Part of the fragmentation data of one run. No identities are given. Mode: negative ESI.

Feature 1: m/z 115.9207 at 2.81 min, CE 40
```
73.9706;2
99.9257;32
115.9208;100
```

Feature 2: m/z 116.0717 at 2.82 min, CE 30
```
99.9259;78
116.0718;100
```

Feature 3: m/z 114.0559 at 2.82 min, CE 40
```
63.9704;17
97.9315;25
114.0557;100
```

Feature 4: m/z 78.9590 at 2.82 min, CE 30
```
78.9188;100
78.9589;2
79.0176;6
```

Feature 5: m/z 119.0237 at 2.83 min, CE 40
```
58.0535;6
61.9885;18
65.0149;9
66.0098;100
76.9701;50
92.0135;15
92.0260;8
93.0209;20
94.9810;13
101.9246;19
```

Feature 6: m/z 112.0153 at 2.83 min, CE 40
```
68.0015;14
112.0154;100
```

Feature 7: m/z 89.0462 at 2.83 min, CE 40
```
71.0139;100
87.0088;83
89.0469;43
```

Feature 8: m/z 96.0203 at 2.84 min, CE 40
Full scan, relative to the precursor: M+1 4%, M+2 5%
```
58.0895;7
82.3325;9
96.0203;100
```

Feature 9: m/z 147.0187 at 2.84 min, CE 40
```
61.9884;100
66.0098;5
89.0245;18
92.0129;5
119.0237;4
```

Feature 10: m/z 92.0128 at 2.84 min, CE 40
```
65.0145;48
66.0098;100
74.0238;21
```

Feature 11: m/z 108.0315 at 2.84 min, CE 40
```
66.0097;86
108.0317;100
```

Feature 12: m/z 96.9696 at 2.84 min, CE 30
```
78.9589;100
96.9698;49
```

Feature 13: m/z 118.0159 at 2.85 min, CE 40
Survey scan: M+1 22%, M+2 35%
```
66.0097;7
90.0099;35
100.9259;54
118.0158;100
```

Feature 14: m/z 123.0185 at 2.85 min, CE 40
```
79.9576;34
91.9723;13
94.9812;27
123.0191;100
```

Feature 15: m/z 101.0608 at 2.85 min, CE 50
```
83.9314;18
101.0606;100
```

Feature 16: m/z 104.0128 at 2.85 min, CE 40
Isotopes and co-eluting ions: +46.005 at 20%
```
50.2439;5
65.4113;5
82.1545;5
104.0128;100
```

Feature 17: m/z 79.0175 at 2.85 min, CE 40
```
67.6033;8
70.5803;8
72.1889;9
79.0176;100
```

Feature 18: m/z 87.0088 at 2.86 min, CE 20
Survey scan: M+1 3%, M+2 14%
```
55.8943;6
73.9034;6
87.0088;100
```

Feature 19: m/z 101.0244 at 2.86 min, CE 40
```
59.0139;100
```

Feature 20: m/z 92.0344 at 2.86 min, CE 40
```
65.0146;5
66.0098;9
92.0346;100
```

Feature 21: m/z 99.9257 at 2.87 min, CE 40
```
55.0409;2
62.0839;2
80.9386;2
99.9259;100
```

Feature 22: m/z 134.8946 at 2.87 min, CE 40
```
66.0098;5
93.0208;3
99.9258;4
108.0318;3
115.0208;1
134.8949;100
```

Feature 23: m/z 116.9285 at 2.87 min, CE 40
```
53.0103;5
66.0097;13
74.0246;7
90.0098;47
100.9259;100
```

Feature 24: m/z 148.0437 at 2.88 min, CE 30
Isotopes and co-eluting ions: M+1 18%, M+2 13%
```
50.0192;70
61.9885;100
66.0097;83
71.0253;64
106.0115;67
119.9306;79
136.1025;64
148.0403;93
```

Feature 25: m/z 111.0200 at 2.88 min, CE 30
```
110.9999;8
111.0199;100
111.0294;13
111.0454;62
```

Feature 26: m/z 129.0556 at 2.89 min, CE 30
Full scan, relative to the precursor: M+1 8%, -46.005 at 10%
```
94.7489;41
107.7551;42
129.0560;100
```

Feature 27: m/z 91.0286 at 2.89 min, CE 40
```
90.0101;8
90.9239;22
90.9338;17
91.0287;100
```

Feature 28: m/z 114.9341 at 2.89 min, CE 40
```
84.9387;8
86.9540;4
97.9313;26
99.9259;14
114.9342;100
```

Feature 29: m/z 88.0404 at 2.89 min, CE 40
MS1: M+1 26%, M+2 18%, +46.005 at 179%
```
56.2342;9
71.0145;8
82.5482;8
88.0405;100
```

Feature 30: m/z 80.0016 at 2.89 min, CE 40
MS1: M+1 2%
```
58.9947;2
71.4539;3
80.0017;100
```

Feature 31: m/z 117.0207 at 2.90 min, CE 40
```
99.9260;100
117.0205;7
```

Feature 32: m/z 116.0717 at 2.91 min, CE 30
```
99.9257;67
116.0718;100
```

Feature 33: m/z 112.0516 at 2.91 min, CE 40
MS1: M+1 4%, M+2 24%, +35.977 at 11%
```
68.8429;63
84.7259;61
97.9319;100
99.9255;63
```

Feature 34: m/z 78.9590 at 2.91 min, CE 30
```
75.4477;22
78.9592;100
```

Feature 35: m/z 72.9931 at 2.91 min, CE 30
```
72.9933;4
73.0296;100
```

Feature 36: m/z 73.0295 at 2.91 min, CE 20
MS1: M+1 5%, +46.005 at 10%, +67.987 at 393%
```
56.2340;100
```

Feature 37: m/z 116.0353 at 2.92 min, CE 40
```
92.1027;5
99.9258;100
116.0355;8
```

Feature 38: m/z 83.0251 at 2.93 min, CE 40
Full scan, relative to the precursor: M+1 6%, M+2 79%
```
83.0128;19
83.0252;100
```

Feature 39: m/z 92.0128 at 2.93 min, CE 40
```
65.0147;98
66.0099;100
```

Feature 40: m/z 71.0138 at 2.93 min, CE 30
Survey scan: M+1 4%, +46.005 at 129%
```
50.1504;6
54.3901;8
71.0138;100
```

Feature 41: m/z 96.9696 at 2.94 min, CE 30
```
68.0357;12
78.9592;100
96.9697;75
```

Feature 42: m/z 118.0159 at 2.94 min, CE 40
```
66.0099;9
90.0096;32
100.9259;61
118.0159;100
```

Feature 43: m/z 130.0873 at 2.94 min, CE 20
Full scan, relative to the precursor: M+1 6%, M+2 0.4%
```
86.0248;1
130.0874;100
```

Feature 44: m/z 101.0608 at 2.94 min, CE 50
```
53.9509;10
59.0137;11
101.0609;100
```

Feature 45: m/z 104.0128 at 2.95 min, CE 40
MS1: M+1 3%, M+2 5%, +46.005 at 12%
```
104.0129;100
```

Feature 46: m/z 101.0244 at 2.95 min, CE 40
```
87.0251;63
101.0247;100
```

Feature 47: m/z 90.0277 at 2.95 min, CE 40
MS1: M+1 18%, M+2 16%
```
53.9911;4
90.0278;100
```

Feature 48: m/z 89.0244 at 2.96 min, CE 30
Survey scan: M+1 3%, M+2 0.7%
```
71.0140;1
87.0088;1
89.0244;100
```

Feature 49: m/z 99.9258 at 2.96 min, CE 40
```
90.1157;3
99.9259;100
```

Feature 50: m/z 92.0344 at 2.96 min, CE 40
```
65.0147;29
66.0100;28
92.0347;100
```

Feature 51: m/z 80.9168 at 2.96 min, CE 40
```
66.1105;6
78.3661;4
80.9169;100
```

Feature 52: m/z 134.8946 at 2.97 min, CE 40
```
66.0098;5
93.0207;3
99.9258;4
108.0316;3
134.8947;100
```

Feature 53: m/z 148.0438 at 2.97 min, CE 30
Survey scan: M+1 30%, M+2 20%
```
66.0100;100
134.9018;71
```

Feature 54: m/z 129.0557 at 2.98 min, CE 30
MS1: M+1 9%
```
92.7009;32
129.0560;100
```

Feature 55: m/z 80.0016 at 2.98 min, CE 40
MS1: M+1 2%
```
77.8689;2
80.0016;100
```

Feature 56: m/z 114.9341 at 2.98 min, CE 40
```
59.9146;3
84.9390;9
86.9544;5
97.9314;23
99.9258;15
114.9343;100
```

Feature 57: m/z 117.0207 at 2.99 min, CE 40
```
99.9258;100
117.0207;21
```

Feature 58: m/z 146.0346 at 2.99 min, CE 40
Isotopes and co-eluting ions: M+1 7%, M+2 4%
```
61.9884;64
66.0098;100
92.0128;14
118.0162;19
119.0239;23
146.0361;79
```

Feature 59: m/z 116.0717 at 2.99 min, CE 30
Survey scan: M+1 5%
```
99.9258;2
116.0718;100
```

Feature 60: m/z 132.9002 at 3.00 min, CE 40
```
66.0097;4
69.0164;3
97.9319;4
97.9418;3
106.0289;4
115.9209;5
130.1453;4
132.9002;100
```

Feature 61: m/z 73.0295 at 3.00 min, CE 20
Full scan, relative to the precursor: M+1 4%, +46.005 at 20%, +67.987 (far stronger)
```
53.3483;100
66.0957;83
```

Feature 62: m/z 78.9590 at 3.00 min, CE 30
```
50.8118;19
60.0058;21
60.9281;22
78.9591;100
```

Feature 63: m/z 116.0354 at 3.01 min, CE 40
```
99.9258;100
```

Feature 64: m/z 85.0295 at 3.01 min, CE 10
```
57.9934;34
85.0294;100
```

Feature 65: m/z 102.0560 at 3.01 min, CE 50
```
50.4440;83
51.1922;64
67.0110;81
88.2049;65
102.0565;100
```

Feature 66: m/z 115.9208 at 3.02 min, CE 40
```
99.9259;30
115.9208;100
```

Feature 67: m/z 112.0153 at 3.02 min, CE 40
```
52.0705;7
68.0017;10
112.0152;100
```

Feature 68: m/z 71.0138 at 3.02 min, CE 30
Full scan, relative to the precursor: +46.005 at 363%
```
50.4451;25
51.6016;29
55.4628;27
66.6393;32
71.0141;100
```

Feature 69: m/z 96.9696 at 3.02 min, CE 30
```
59.8935;16
78.9590;100
78.9645;17
96.9700;52
```

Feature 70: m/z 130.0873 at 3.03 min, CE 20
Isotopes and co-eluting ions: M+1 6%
```
86.0250;1
130.0874;100
```

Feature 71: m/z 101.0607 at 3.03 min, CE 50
```
75.9870;11
83.9307;32
101.0609;100
```

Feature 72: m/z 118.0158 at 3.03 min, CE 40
```
66.0097;7
69.0046;3
71.9717;3
74.0246;10
77.9016;3
90.0096;32
100.9259;68
118.0159;100
```

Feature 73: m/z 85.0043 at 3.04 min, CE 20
```
51.2780;100
68.7940;92
```

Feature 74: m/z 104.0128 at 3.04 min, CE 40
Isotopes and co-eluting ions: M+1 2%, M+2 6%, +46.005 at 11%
```
102.8684;5
104.0129;100
```

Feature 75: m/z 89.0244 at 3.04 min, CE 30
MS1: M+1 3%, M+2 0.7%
```
71.0137;1
87.0088;1
89.0244;100
```

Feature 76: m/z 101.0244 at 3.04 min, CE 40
```
69.9539;100
```

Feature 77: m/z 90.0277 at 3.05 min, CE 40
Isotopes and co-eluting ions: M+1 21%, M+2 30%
```
52.9715;5
90.0278;100
```

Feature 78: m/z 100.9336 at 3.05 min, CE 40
```
59.9943;2
83.9313;2
100.9336;100
```

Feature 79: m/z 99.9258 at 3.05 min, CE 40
```
62.0650;3
73.7696;3
83.5183;3
85.5352;2
91.8669;3
99.9259;100
```

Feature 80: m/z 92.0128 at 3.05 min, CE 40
```
65.0147;68
66.0097;100
71.1019;18
```

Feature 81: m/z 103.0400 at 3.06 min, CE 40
```
76.0069;100
```

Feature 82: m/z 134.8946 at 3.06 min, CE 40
```
66.0098;4
93.0207;2
99.9259;4
108.0316;3
134.8948;100
```

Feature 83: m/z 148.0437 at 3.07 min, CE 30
```
61.9888;87
66.0100;100
```

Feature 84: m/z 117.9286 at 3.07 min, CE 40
```
66.0099;2
74.0249;1
90.0099;10
100.9259;22
117.9287;100
```

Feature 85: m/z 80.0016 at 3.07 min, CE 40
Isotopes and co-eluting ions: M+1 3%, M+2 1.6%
```
61.9143;2
70.1072;2
73.3969;2
80.0017;100
```

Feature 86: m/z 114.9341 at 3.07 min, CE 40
```
71.0504;2
84.9383;9
86.9545;3
97.9314;20
99.9258;9
114.9342;100
```

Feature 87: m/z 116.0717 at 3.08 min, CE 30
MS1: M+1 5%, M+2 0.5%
```
99.9259;1
116.0718;100
```

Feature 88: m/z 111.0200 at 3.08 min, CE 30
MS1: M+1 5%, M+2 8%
```
68.0256;12
111.0204;100
```

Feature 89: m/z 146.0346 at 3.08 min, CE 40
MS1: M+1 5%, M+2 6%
```
61.9883;51
66.0098;100
92.0130;20
117.0213;7
118.0160;31
118.0270;5
119.0236;26
146.0364;70
```

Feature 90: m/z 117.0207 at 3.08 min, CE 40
```
99.9259;100
117.0208;21
```

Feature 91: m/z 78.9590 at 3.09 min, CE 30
```
53.7533;20
55.4888;20
71.0955;16
78.9591;100
```

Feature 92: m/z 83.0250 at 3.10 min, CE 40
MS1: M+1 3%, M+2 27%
```
59.9582;5
83.0250;100
```

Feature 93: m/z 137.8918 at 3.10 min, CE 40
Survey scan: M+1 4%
```
54.0272;3
56.0728;2
68.0017;3
97.0483;3
100.9265;4
137.8919;100
```

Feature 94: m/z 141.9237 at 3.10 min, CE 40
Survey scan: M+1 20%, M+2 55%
```
59.0139;37
60.0172;35
92.9681;4
99.9258;43
141.9237;100
```

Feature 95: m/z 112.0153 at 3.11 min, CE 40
```
68.0016;23
95.1337;10
112.0154;100
```

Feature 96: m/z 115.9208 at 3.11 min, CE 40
```
99.9258;45
115.9206;100
```

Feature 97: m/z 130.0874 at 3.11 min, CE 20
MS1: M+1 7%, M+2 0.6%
```
129.8703;1
130.0410;1
130.0529;1
130.0873;100
130.1269;1
```

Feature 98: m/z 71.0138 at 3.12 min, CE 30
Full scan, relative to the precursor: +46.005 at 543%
```
65.8659;29
71.0140;100
```

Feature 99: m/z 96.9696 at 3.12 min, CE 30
```
63.0455;14
78.9590;100
96.9697;65
```

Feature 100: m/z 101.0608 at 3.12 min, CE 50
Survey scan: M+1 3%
```
59.0141;10
97.9336;7
101.0608;100
```

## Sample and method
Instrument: Thermo Orbitrap Exploris 120
Preparation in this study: Cells extracted with cold 80% methanol, sonicated, dried under nitrogen and reconstituted. HILIC ( Atlantis Premier BEH Z-HILIC) on Orbitrap Exploris 120, negative ESI, m/z 70-1050, MS2 HCD.
This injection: run type: pooled QC; chromatography: HILIC; Atlantis Premier BEH Z-HILIC Column (2.1 × 100 mm, 1.7 μm); material: Colon
Project: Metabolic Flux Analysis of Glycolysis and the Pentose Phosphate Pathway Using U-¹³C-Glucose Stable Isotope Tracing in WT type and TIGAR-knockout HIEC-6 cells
